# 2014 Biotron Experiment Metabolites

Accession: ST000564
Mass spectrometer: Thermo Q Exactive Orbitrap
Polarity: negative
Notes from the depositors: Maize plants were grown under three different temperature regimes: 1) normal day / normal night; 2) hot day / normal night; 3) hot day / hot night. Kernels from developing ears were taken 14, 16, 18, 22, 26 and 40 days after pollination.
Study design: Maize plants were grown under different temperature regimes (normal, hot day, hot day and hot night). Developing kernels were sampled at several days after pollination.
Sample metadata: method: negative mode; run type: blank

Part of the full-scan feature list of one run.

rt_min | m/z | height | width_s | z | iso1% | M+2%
17.14 | 222.0780 | 2.9e4 | 2 | - | - | -
17.14 | 161.9758 | 2.9e4 | 8 | - | - | -
17.15 | 138.9599 | 5.4e4 | 8 | - | - | -
17.15 | 114.9363 | 3.8e4 | 3 | - | - | -
17.15 | 145.9996 | 2.9e4 | 7 | - | - | -
17.15 | 136.0278 | 6.1e4 | 9 | - | - | -
17.16 | 106.0298 | 1.6e4 | 3 | - | - | -
17.17 | 101.0142 | 1.5e5 | 9 | - | - | -
17.17 | 115.0511 | 1.1e5 | 12 | - | - | -
17.17 | 134.0122 | 3.1e4 | 7 | - | - | -
17.17 | 125.0144 | 2.8e4 | 7 | - | - | -
17.17 | 134.9529 | 2.2e4 | 3 | - | - | -
17.17 | 131.0614 | 2.0e4 | 3 | - | - | -
17.17 | 128.0380 | 1.2e5 | 4 | - | - | -
17.17 | 130.0174 | 9.3e4 | 3 | - | - | -
17.17 | 129.0096 | 5.8e4 | 8 | - | - | -
17.17 | 122.0248 | 4.5e4 | 4 | - | - | -
17.17 | 105.0220 | 3.0e4 | 7 | - | - | -
17.17 | 98.0033 | 2.8e4 | 6 | - | - | -
17.17 | 104.0142 | 2.5e4 | 2 | - | - | -
17.17 | 124.0057 | 2.3e4 | 6 | - | - | -
17.17 | 170.0106 | 2.3e4 | 2 | - | - | -
17.17 | 81.0044 | 2.1e4 | 2 | - | - | -
17.18 | 118.0294 | 6.6e4 | 2 | - | - | -
17.18 | 108.0328 | 2.7e4 | 3 | - | - | -
17.18 | 395.1828 | 2.2e4 | 3 | - | - | -
17.20 | 112.0186 | 3.0e4 | 3 | - | - | -
17.20 | 148.9446 | 3.0e4 | 4 | - | - | -
17.20 | 115.0175 | 1.3e5 | 4 | - | - | -
17.20 | 131.0253 | 7.6e4 | 4 | - | - | -
17.20 | 135.0441 | 3.8e4 | 3 | - | - | -
17.20 | 173.9368 | 2.6e4 | 6 | - | - | -
17.20 | 86.0031 | 2.2e4 | 3 | - | - | -
17.22 | 122.0249 | 2.9e4 | 4 | - | - | -
17.22 | 123.9463 | 1.6e4 | 2 | - | - | -
17.23 | 136.0627 | 1.7e4 | 16 | - | - | -
17.23 | 153.0329 | 1.1e5 | 2 | - | - | -
17.23 | 122.0470 | 3.2e4 | 6 | - | - | -
17.23 | 178.0409 | 2.6e4 | 3 | - | - | -
17.23 | 130.9548 | 2.1e4 | 7 | - | - | -
17.23 | 174.0539 | 2.0e4 | 2 | - | - | -
17.23 | 155.9501 | 1.6e4 | 3 | - | - | -
17.25 | 87.0109 | 3.9e4 | 7 | - | - | -
17.26 | 141.0457 | 1.5e4 | 4 | - | - | -
17.28 | 153.0331 | 3.7e4 | 4 | - | - | -
17.29 | 141.0330 | 3.2e4 | 3 | - | - | -
17.29 | 127.0301 | 1.9e4 | 5 | - | - | -
17.31 | 83.0131 | 1.6e4 | 6 | - | - | -
17.33 | 97.0291 | 3.1e4 | 10 | - | - | -
17.35 | 137.0243 | 1.7e4 | 4 | - | - | -
17.35 | 122.0466 | 1.7e4 | 3 | - | - | -
17.35 | 140.0127 | 1.7e4 | 2 | - | - | -
17.37 | 143.0485 | 3.6e4 | 6 | - | - | -
17.39 | 140.0252 | 5.6e4 | 3 | - | - | -
17.42 | 97.0291 | 3.2e4 | 3 | - | - | -
17.42 | 83.0132 | 1.6e4 | 7 | - | - | -
17.45 | 123.0328 | 3.0e4 | 10 | - | - | -
17.45 | 97.0291 | 3.8e4 | 2 | - | - | -
17.47 | 113.0143 | 4.1e4 | 2 | - | - | -
